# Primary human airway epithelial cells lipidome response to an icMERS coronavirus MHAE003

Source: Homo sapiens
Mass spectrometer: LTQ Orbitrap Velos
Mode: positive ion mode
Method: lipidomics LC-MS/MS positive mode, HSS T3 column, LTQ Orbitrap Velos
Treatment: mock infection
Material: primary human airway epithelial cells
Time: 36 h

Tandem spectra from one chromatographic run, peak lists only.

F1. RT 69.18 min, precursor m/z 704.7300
strong (>30%): 686.8024 687.7990
medium (5-30%): 184.1231 364.3585 365.3843 644.7057 646.8242 648.6445 668.8170 669.8340 685.8210
weak (<5%): 563.6826 574.6780 630.8640

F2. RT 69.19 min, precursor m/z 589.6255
strong (>30%): 571.7095
medium (5-30%): 193.1990 348.3687 351.4066 379.4325 393.4505 435.5284 449.5325 463.4889 477.5703 491.7259 505.6049 519.7034 572.7666

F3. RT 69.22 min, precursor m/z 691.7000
strong (>30%): 673.8359
medium (5-30%): 550.7702 578.8124 631.8198 635.6307 649.9333 655.9088 662.9100 672.8478 674.8792
weak (<5%): 632.7592 644.9081 654.8402 663.9415

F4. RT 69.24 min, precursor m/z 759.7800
strong (>30%): 741.8263
medium (5-30%): 184.0781 503.4663 531.6770 703.8143 713.0450 713.9136 723.8328 742.8995
weak (<5%): 517.5696 642.8767 699.8687 701.8712 727.9081

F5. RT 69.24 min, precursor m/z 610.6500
strong (>30%): 296.3304 297.3337 300.3256 301.3289 352.3929 353.3965 357.3909 591.6617
medium (5-30%): 285.0090 325.3650 354.3994 355.0693 356.3878 592.6664

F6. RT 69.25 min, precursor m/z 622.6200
strong (>30%): 282.3148 370.3306
medium (5-30%): 103.0388 267.2675 296.3304 298.3098 300.3250 323.3299 324.3252 398.3619 604.5757 604.6463
weak (<5%): 352.3199 592.6342

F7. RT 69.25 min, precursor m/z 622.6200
strong (>30%): 370.4340 604.8048
medium (5-30%): 300.3745 398.4494 591.8075 592.7991 605.7457
weak (<5%): 283.1937 594.7689 604.0192

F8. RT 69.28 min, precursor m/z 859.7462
strong (>30%): 184.0727
medium (5-30%): 97.1003 185.0777 278.0799 703.0307 799.7646
weak (<5%): 105.0749 106.9053 411.2468 414.1742 421.3380 512.9066 620.3512 776.5089

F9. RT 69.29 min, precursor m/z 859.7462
strong (>30%): 841.0402 841.9830
medium (5-30%): 603.7145 633.7680 674.8442 718.9082 785.6871 799.1121 799.9321 801.2030 801.9001 803.6926 828.0746 842.8873

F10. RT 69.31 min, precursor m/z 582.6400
strong (>30%): 564.0603
medium (5-30%): 297.6915 324.7021 325.7472 352.7404 353.7391 563.2480 565.0337

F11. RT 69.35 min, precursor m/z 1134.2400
strong (>30%): 552.6058 553.6091 554.6124 580.6373 581.6403 582.6437
medium (5-30%): 296.3301 297.3336 324.3605 325.3653 535.5992 563.6299
weak (<5%): 268.2993 353.3962

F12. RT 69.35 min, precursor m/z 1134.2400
strong (>30%): 552.7804 553.7354 554.7134 580.7725 581.7681 582.7360
weak (<5%): 583.7301

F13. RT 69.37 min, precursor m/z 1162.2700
strong (>30%): 580.6374 581.6403 582.6440

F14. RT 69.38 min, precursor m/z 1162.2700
strong (>30%): 580.8002 581.7675 582.7353
weak (<5%): 583.4692

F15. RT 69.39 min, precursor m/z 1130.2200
strong (>30%): 550.6844 552.6893 578.7267 580.8176
medium (5-30%): 1112.2164
weak (<5%): 501.5586 543.5391 579.6323 581.6876 900.4897 1070.3220 1113.3013

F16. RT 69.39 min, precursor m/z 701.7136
strong (>30%): 683.8358
medium (5-30%): 267.2432 365.3798 449.5386 491.5220 505.5975 519.5945 583.7944 641.6699 643.7835 645.7415 665.8681 682.8994 684.7828

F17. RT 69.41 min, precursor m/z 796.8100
strong (>30%): 131.0698 684.5536 740.6154
medium (5-30%): 113.0594 184.0724 683.5513 739.6125
weak (<5%): 97.1008 109.1010 123.1187 163.1472 240.9560 745.5054 778.7609

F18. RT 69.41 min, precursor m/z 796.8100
strong (>30%): 740.7390
medium (5-30%): 541.5331 543.5779 569.5280 571.5484 684.7019 739.8545 778.9524
weak (<5%): 515.4940 523.6208 551.5883 599.5549 655.6989 741.3572

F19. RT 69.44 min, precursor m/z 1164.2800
strong (>30%): 581.6401 582.6443 583.6475
medium (5-30%): 580.6371 584.6494
weak (<5%): 563.6299 565.6146

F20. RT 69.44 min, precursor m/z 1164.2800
strong (>30%): 581.7706 582.7399 583.7291
medium (5-30%): 580.7798 584.7433

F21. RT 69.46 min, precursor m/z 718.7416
strong (>30%): 700.8512 701.8180
medium (5-30%): 577.6334 662.7554 683.8063 699.9100
weak (<5%): 184.1277 524.6962 672.9020 682.9131 686.9124

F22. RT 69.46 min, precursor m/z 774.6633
strong (>30%): 580.7471
medium (5-30%): 755.9634 756.9049
weak (<5%): 184.0370 581.6792 589.6745 633.7552 714.9113 730.0887 739.0057 743.0018 757.9740

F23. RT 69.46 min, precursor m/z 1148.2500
strong (>30%): 566.6217 567.6252 568.6280 580.6373 581.6401 582.6442
weak (<5%): 268.2991 296.3311 325.3664 565.6018 1079.3802

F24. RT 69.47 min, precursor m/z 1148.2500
strong (>30%): 566.7578 567.7505 568.7378 580.7876 581.7789 582.7568
weak (<5%): 569.4786 583.7126

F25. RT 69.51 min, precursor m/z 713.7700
strong (>30%): 581.6401 582.6439
medium (5-30%): 132.1378 133.1411 580.6371

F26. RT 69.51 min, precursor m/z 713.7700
strong (>30%): 581.7836 582.7373
medium (5-30%): 580.7965
weak (<5%): 583.4166 655.8370 695.8190

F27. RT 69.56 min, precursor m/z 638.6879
strong (>30%): 620.8054
medium (5-30%): 283.3349 316.3277 329.3835 340.4188 412.5041 422.7842 578.7047 582.4232 590.9492 592.9166 593.8946 619.9418 621.7371

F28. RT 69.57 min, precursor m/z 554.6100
strong (>30%): 535.8226 554.6030
weak (<5%): 536.8082

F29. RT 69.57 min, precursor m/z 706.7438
strong (>30%): 671.8375 688.8503 689.8280
medium (5-30%): 184.0172 324.3605 382.4238 436.4816 622.8053 633.8895 653.7657 660.8551 670.9017 672.8284 687.8273

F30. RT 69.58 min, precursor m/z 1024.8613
strong (>30%): 464.3819 561.6066 686.6917
medium (5-30%): 279.2331 366.4098 543.5803 714.6422 784.7744 1007.0381
weak (<5%): 465.0230 562.2662 589.6775 606.7537 1006.2866
